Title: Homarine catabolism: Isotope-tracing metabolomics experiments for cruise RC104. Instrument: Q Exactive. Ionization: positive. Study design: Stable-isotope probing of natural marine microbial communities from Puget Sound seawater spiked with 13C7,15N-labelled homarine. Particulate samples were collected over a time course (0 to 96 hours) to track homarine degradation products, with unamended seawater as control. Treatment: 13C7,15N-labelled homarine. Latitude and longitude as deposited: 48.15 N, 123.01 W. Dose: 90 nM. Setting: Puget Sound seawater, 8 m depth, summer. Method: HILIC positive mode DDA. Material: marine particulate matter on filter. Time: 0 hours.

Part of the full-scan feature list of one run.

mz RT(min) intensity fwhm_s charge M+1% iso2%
217.040 9.56 8.7e3 11 - - -
102.536 9.56 8.6e3 12 - - -
159.030 9.56 7.9e3 49 - - -
158.096 9.56 7.2e3 20 - - -
116.107 9.56 6.6e3 8 - - -
156.102 9.58 3.9e4 19 - - -
284.099 9.58 2.8e4 22 - - -
237.959 9.58 2.5e4 34 - - -
215.043 9.58 1.7e4 14 - - -
138.027 9.58 1.2e4 86 - - -
122.085 9.58 1.2e4 23 - - -
245.149 9.58 8.8e3 59 - - -
249.936 9.58 7.0e3 12 - - -
86.097 9.58 6.7e3 15 - - -
245.059 9.60 1.2e4 16 - - -
347.853 9.60 8.1e3 10 - - -
116.985 9.63 1.1e4 18 - - -
218.113 9.63 8.8e3 15 - - -
96.045 9.63 7.2e3 21 - - -
146.092 9.65 2.8e4 17 - - -
252.144 9.65 1.5e4 51 - - -
259.987 9.65 1.2e4 30 - - -
214.943 9.65 7.4e3 18 - - -
184.133 9.67 1.5e4 21 - - -
143.068 9.67 1.4e4 14 - - -
335.876 9.67 1.1e4 30 - - -
203.139 9.67 1.0e4 14 - - -
234.133 9.67 1.0e4 19 - - -
129.139 9.67 8.0e3 19 - - -
186.112 9.70 2.6e4 21 - - -
200.994 9.70 1.5e4 26 - - -
114.987 9.70 9.1e3 30 - - -
133.099 9.72 2.7e4 7 - - -
333.879 9.72 1.3e4 26 - - -
145.099 9.72 1.0e4 14 - - -
172.152 9.72 7.7e3 41 - - -
212.074 9.72 7.2e3 19 - - -
296.882 9.72 6.7e3 15 - - -
95.049 9.74 2.1e4 23 - - -
205.040 9.74 7.4e3 22 - - -
184.108 9.74 6.7e3 9 - - -
303.155 9.77 3.7e4 18 - - -
187.144 9.77 1.9e4 83 - - -
143.030 9.77 1.3e4 71 - - -
152.074 9.79 2.4e4 17 - - -
160.018 9.79 9.3e3 41 - - -
237.196 9.79 8.3e3 12 - - -
172.133 9.82 1.6e4 24 - - -
759.013 9.84 4.0e4 40 - - -
761.010 9.84 2.5e4 42 - - -
236.987 9.84 7.0e3 11 - - -
167.090 9.86 4.0e4 18 - - -
98.985 9.86 2.9e4 84 - - -
132.495 9.86 2.2e4 17 - - -
157.097 9.86 2.1e4 33 - - -
165.055 9.86 1.8e4 25 - - -
206.084 9.86 1.3e4 25 - - -
292.887 9.86 9.9e3 14 - - -
158.096 9.86 9.5e3 11 - - -
260.149 9.89 2.9e4 32 - - -
763.008 9.89 1.7e4 21 - - -
185.987 9.89 1.4e4 14 - - -
131.960 9.89 1.3e4 8 - - -
227.175 9.89 1.2e4 22 - - -
277.953 9.89 1.0e4 28 - - -
299.909 9.89 9.3e3 10 - - -
132.243 9.89 9.2e3 11 - - -
252.904 9.89 8.3e3 8 - - -
86.084 9.89 7.4e3 18 - - -
755.019 9.90 4.1e4 33 - - -
470.370 9.90 2.4e4 21 - - -
272.134 9.90 1.8e4 18 - - -
137.107 9.90 1.2e4 19 - - -
167.958 9.90 9.4e3 9 - - -
233.149 9.90 9.0e3 19 - - -
200.001 9.90 7.6e3 11 - - -
60.058 9.93 2.6e4 15 - - -
218.150 9.93 2.3e4 17 - - -
257.989 9.93 1.6e4 42 - - -
68.050 9.93 1.1e4 8 - - -
183.030 9.93 1.0e4 15 - - -
157.938 9.93 8.2e3 16 - - -
235.688 9.95 2.7e4 20 - - -
294.885 9.95 1.4e4 32 - - -
144.078 9.95 1.3e4 7 - - -
215.088 9.95 1.2e4 29 - - -
212.074 9.95 8.9e3 12 - - -
142.123 9.95 8.1e3 27 - - -
136.076 9.97 3.0e4 25 - - -
127.050 9.97 1.8e4 17 - - -
229.155 9.97 1.3e4 20 - - -
110.072 9.97 1.2e4 109 - - -
167.106 9.97 1.0e4 8 - - -
176.992 9.97 1.0e4 14 - - -
104.037 9.97 9.8e3 30 - - -
151.042 9.99 2.3e4 18 - - -
132.130 9.99 2.0e4 14 - - -
575.033 9.99 1.4e4 21 - - -
117.955 9.99 1.3e4 21 - - -
132.022 9.99 1.3e4 13 - - -
171.994 9.99 1.1e4 18 - - -
95.049 10.02 2.5e4 9 - - -
291.933 10.02 1.1e4 24 - - -
159.030 10.02 1.1e4 14 - - -
65.027 10.02 9.5e3 8 - - -
162.089 10.02 9.2e3 8 - - -
753.022 10.04 2.2e4 13 - - -
199.180 10.04 2.1e4 22 - - -
91.055 10.04 1.6e4 24 - - -
136.022 10.04 1.4e4 24 - - -
187.984 10.04 8.0e3 16 - - -
135.076 10.06 3.5e4 5 - - -
95.050 10.06 2.8e4 29 - - -
301.906 10.06 1.5e4 24 - - -
142.010 10.06 1.3e4 23 - - -
184.984 10.06 1.1e4 16 - - -
170.048 10.08 3.1e4 50 - - -
715.563 10.08 2.4e4 43 - - -
554.556 10.08 1.8e4 10 - - -
115.060 10.08 1.6e4 14 - - -
93.022 10.08 1.5e4 13 - - -
215.089 10.08 1.5e4 19 - - -
133.063 10.08 1.5e4 14 - - -
166.109 10.08 1.3e4 12 - - -
343.005 10.08 1.1e4 12 - - -
267.926 10.08 7.6e3 9 - - -
819.072 10.10 1.9e4 15 - - -
265.929 10.10 1.2e4 33 - - -
181.999 10.10 9.5e3 23 - - -
135.193 10.12 2.8e4 9 - - -
62.019 10.12 2.5e4 11 - - -
293.930 10.12 2.1e4 22 - - -
174.988 10.12 1.6e4 18 - - -
179.064 10.12 1.2e4 18 - - -
164.117 10.14 2.2e4 17 - - -
184.967 10.14 1.5e4 19 - - -
120.024 10.16 4.2e4 18 - - -
61.011 10.16 2.8e4 15 - - -
135.021 10.16 2.0e4 22 - - -
124.006 10.18 2.4e4 46 - - -
90.061 10.18 2.1e4 57 - - -
117.066 10.18 1.9e4 11 - - -
714.028 10.21 3.0e4 41 - - -
662.060 10.21 2.7e4 28 - - -
551.560 10.21 2.7e4 13 - - -
712.566 10.21 2.6e4 15 - - -
151.131 10.21 2.1e4 27 - - -
823.067 10.21 2.1e4 29 - - -
123.615 10.21 1.6e4 8 - - -
65.023 10.21 1.5e4 19 - - -
84.012 10.21 1.1e4 20 - - -
419.552 10.23 4.2e4 24 - - -
714.563 10.23 2.5e4 27 - - -
394.048 10.23 1.8e4 10 - - -
472.555 10.23 1.7e4 20 - - -
71.038 10.24 4.1e4 19 - - -
720.019 10.24 3.9e4 54 - - -
609.057 10.24 3.6e4 32 - - -
95.048 10.24 2.8e4 19 - - -
135.024 10.24 2.7e4 16 - - -
141.067 10.24 2.6e4 23 - - -
722.016 10.24 2.5e4 47 - - -
215.089 10.24 2.1e4 26 - - -
873.574 10.24 2.1e4 10 - - -
416.556 10.24 1.8e4 14 - - -
123.637 10.24 1.3e4 11 - - -
878.067 10.27 3.5e4 25 - - -
552.559 10.27 3.2e4 27 - - -
289.041 10.27 2.9e4 47 - - -
713.566 10.27 2.6e4 25 - - -
147.114 10.27 2.4e4 8 - - -
449.049 10.27 2.4e4 22 - - -
171.185 10.27 1.5e4 28 - - -
604.064 10.29 4.2e4 11 - - -
549.064 10.29 3.7e4 29 - - -
660.063 10.29 3.5e4 13 - - -
495.063 10.29 3.3e4 18 - - -
656.069 10.29 2.4e4 29 - - -
164.136 10.29 2.1e4 54 - - -
760.028 10.29 1.8e4 10 - - -
869.080 10.29 1.5e4 9 - - -
84.058 10.31 4.2e4 20 - - -
105.090 10.31 3.8e4 8 - - -
553.557 10.31 3.7e4 16 - - -
819.072 10.31 3.2e4 18 - - -
161.136 10.31 2.9e4 11 - - -
128.687 10.31 2.9e4 18 - - -
236.987 10.31 2.6e4 51 - - -
817.075 10.31 2.4e4 17 - - -
147.092 10.31 1.9e4 34 - - -
97.040 10.31 1.8e4 14 - - -
87.045 10.31 1.5e4 18 - - -
178.123 10.33 3.9e4 24 - - -
392.051 10.33 3.8e4 9 - - -
450.048 10.33 3.8e4 32 - - -
870.078 10.33 3.7e4 32 - - -
88.040 10.33 2.2e4 18 - - -
501.003 10.33 2.1e4 14 - - -
135.066 10.33 2.1e4 21 - - -
200.001 10.33 1.6e4 56 - - -
